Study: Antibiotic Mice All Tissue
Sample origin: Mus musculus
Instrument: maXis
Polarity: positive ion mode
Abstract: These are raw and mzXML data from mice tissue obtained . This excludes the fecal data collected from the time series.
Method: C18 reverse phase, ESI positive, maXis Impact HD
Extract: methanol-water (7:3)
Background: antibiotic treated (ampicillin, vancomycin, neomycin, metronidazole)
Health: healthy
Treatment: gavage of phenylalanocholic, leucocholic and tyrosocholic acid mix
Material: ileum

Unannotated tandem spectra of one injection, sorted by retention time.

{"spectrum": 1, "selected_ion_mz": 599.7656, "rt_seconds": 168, "msms": [[136.0748, 1000], [175.0705, 197], [201.1123, 136], [203.0634, 168], [217.1189, 127], [234.1442, 259], [235.1432, 271], [348.1161, 466], [366.1335, 333], [465.1972, 141]]}

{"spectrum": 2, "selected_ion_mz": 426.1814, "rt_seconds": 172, "msms": [[83.0622, 117], [110.0720, 1000], [116.0682, 111], [136.0800, 209], [156.0782, 112], [171.0767, 121], [187.1057, 126], [215.1374, 195], [229.1522, 160], [235.1169, 149]]}

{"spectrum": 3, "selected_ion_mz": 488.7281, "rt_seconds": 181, "msms": [[120.0809, 1000], [175.1185, 93], [177.1012, 171], [191.1154, 113], [205.0973, 71], [255.1446, 185], [272.1708, 91], [276.1331, 255], [343.2079, 335], [458.2357, 144]]}

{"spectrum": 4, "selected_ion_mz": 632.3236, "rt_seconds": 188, "msms": [[102.0570, 422], [144.0638, 243], [172.0612, 702], [231.0970, 249], [241.0816, 314], [259.0925, 1000], [260.0914, 272], [301.1035, 867], [402.1613, 356], [430.1469, 443]]}

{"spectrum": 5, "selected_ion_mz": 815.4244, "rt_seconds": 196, "msms": [[185.1248, 440], [286.1387, 427], [357.1747, 753], [371.1938, 785], [442.2349, 568], [470.2613, 976], [541.3017, 1000], [709.3610, 323], [726.3781, 620], [815.4335, 618]]}

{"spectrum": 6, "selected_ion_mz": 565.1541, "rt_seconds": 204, "msms": [[295.0586, 470], [307.0594, 431], [325.0713, 545], [337.0714, 448], [349.0681, 495], [379.0816, 1000], [391.0811, 634], [409.0886, 622], [427.1019, 330], [433.0890, 246]]}

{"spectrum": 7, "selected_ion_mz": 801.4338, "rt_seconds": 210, "msms": [[203.1018, 650], [274.1385, 542], [286.1757, 486], [344.1802, 312], [397.2031, 573], [415.2168, 920], [468.2503, 486], [486.2567, 479], [528.2997, 792], [599.3373, 1000]]}

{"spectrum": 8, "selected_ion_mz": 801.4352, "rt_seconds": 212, "msms": [[203.1003, 833], [286.1767, 297], [397.2044, 570], [415.2168, 828], [486.2530, 622], [528.3069, 496], [581.3273, 281], [599.3433, 1000], [600.3445, 304], [801.4409, 265]]}

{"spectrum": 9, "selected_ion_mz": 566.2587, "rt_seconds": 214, "msms": [[136.0758, 158], [201.0872, 1000], [201.1211, 185], [203.1004, 192], [205.0971, 178], [215.1407, 164], [217.1166, 163], [219.0994, 180], [221.0911, 162], [233.0966, 185]]}

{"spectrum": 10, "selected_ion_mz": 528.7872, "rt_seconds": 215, "msms": [[120.0793, 282], [129.1010, 536], [169.0982, 252], [183.1147, 253], [185.0549, 227], [187.1075, 981], [215.1373, 569], [229.1543, 854], [230.0765, 1000], [230.1508, 566]]}

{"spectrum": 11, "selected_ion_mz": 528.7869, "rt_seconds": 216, "msms": [[129.1006, 410], [187.1071, 939], [202.0814, 227], [215.1384, 496], [217.1169, 446], [228.1344, 247], [229.1544, 695], [230.0754, 1000], [230.1529, 543], [343.1579, 222]]}

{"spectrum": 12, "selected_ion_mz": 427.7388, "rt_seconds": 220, "msms": [[86.0949, 211], [110.0719, 292], [129.1021, 309], [136.0743, 258], [173.1283, 236], [187.1074, 1000], [201.1208, 428], [215.1371, 701], [228.1332, 200], [229.1517, 415]]}

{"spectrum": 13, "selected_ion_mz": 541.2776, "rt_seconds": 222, "msms": [[116.0711, 154], [120.0826, 153], [129.1013, 162], [187.1426, 1000], [200.1395, 134], [201.1222, 283], [215.1386, 385], [228.1339, 337], [229.1509, 190], [300.1510, 144]]}

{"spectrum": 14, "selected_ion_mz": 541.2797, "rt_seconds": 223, "msms": [[86.0983, 133], [136.0767, 229], [183.1472, 138], [187.1073, 236], [187.1427, 1000], [201.1217, 162], [215.1385, 363], [229.1186, 162], [229.1478, 128], [251.1025, 134]]}

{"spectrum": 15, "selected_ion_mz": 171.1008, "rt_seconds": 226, "msms": [[81.0468, 111], [83.0626, 180], [84.0823, 240], [93.0437, 133], [110.0711, 1000], [115.0597, 89], [125.0732, 66], [136.0637, 69], [148.0781, 56], [164.1151, 68]]}

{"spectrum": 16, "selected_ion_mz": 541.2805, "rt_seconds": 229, "msms": [[129.1023, 86], [136.0748, 48], [187.1434, 1000], [188.1463, 125], [215.1395, 197], [258.1404, 70], [335.2347, 73], [421.2614, 48], [460.2519, 67], [478.2612, 71]]}

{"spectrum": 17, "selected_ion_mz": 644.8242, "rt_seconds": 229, "msms": [[197.0912, 234], [214.1171, 1000], [232.1408, 256], [285.1545, 562], [383.1524, 203], [400.1815, 214], [430.1555, 328], [529.2272, 489], [602.3204, 231], [628.2936, 225]]}

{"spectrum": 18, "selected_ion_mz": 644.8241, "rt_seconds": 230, "msms": [[186.1237, 175], [214.1184, 1000], [232.1385, 241], [285.1537, 362], [383.1542, 174], [400.1824, 280], [416.2606, 325], [512.1953, 171], [529.2228, 398], [602.3241, 174]]}

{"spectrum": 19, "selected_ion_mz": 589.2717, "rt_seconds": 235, "msms": [[86.0985, 200], [157.1336, 1000], [171.1100, 224], [185.1282, 950], [186.1294, 226], [187.1457, 202], [215.1365, 357], [229.1537, 209], [357.1760, 190], [587.3349, 281]]}

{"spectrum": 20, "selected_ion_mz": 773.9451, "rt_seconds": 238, "msms": [[126.0225, 36], [337.2532, 34], [462.2643, 220], [463.2682, 53], [480.2771, 1000], [481.2794, 285], [482.2768, 90], [498.2875, 193], [499.2912, 56], [516.2955, 106]]}

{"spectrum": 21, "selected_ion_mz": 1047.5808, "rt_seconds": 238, "msms": [[462.2623, 200], [478.2640, 161], [480.2787, 1000], [481.2806, 335], [482.2787, 130], [496.2718, 243], [498.2769, 207], [512.2578, 103], [514.2873, 227], [533.2830, 106]]}

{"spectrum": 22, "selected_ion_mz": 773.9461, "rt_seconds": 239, "msms": [[126.0218, 35], [337.2526, 30], [462.2650, 205], [463.2681, 60], [480.2767, 1000], [481.2798, 275], [482.2796, 70], [498.2867, 239], [499.2905, 60], [516.2964, 104]]}

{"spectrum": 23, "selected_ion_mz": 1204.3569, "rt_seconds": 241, "msms": [[480.2747, 427], [481.2828, 188], [498.2854, 265], [516.2959, 344], [517.3088, 133], [1031.5807, 1000], [1032.6033, 551], [1033.5935, 201], [1034.5876, 179], [1035.5663, 104]]}

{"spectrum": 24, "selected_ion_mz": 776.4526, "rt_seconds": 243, "msms": [[126.0212, 42], [337.2506, 36], [462.2657, 234], [463.2693, 70], [480.2766, 1000], [481.2798, 318], [482.2775, 87], [498.2873, 210], [499.2918, 70], [516.2974, 62]]}

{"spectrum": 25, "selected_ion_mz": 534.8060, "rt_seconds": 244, "msms": [[86.0973, 377], [126.0217, 496], [175.1164, 355], [263.1380, 487], [393.2137, 394], [460.2472, 680], [462.2656, 517], [478.2656, 847], [480.2751, 1000], [516.3193, 417]]}

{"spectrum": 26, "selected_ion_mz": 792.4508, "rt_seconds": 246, "msms": [[126.0251, 104], [284.1974, 182], [462.2650, 279], [463.2943, 98], [480.2791, 1000], [481.2793, 337], [482.2766, 108], [498.2827, 135], [531.7955, 103], [534.8079, 136]]}

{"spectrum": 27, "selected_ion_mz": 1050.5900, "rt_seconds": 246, "msms": [[462.2686, 194], [480.2783, 666], [481.2831, 213], [498.2857, 233], [499.2859, 126], [514.2846, 170], [516.2927, 156], [532.2966, 1000], [533.2885, 355], [1031.5974, 204]]}

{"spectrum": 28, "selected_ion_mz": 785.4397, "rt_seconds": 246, "msms": [[462.2618, 251], [480.2765, 1000], [481.2762, 326], [496.2822, 111], [498.2829, 327], [499.2903, 122], [516.2996, 148], [538.2841, 497], [539.2900, 109], [540.2823, 148]]}

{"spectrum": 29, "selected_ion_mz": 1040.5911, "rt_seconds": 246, "msms": [[480.2749, 1000], [481.2819, 258], [498.2925, 418], [516.2905, 333], [517.3093, 193], [532.2958, 567], [538.2742, 259], [1031.6018, 579], [1032.5917, 383], [1033.5713, 164]]}

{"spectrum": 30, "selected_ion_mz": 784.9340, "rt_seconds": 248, "msms": [[462.2610, 197], [478.2594, 227], [480.2787, 1000], [481.2796, 322], [498.2870, 261], [499.2900, 104], [516.2997, 142], [532.2899, 155], [538.2795, 310], [539.2827, 133]]}
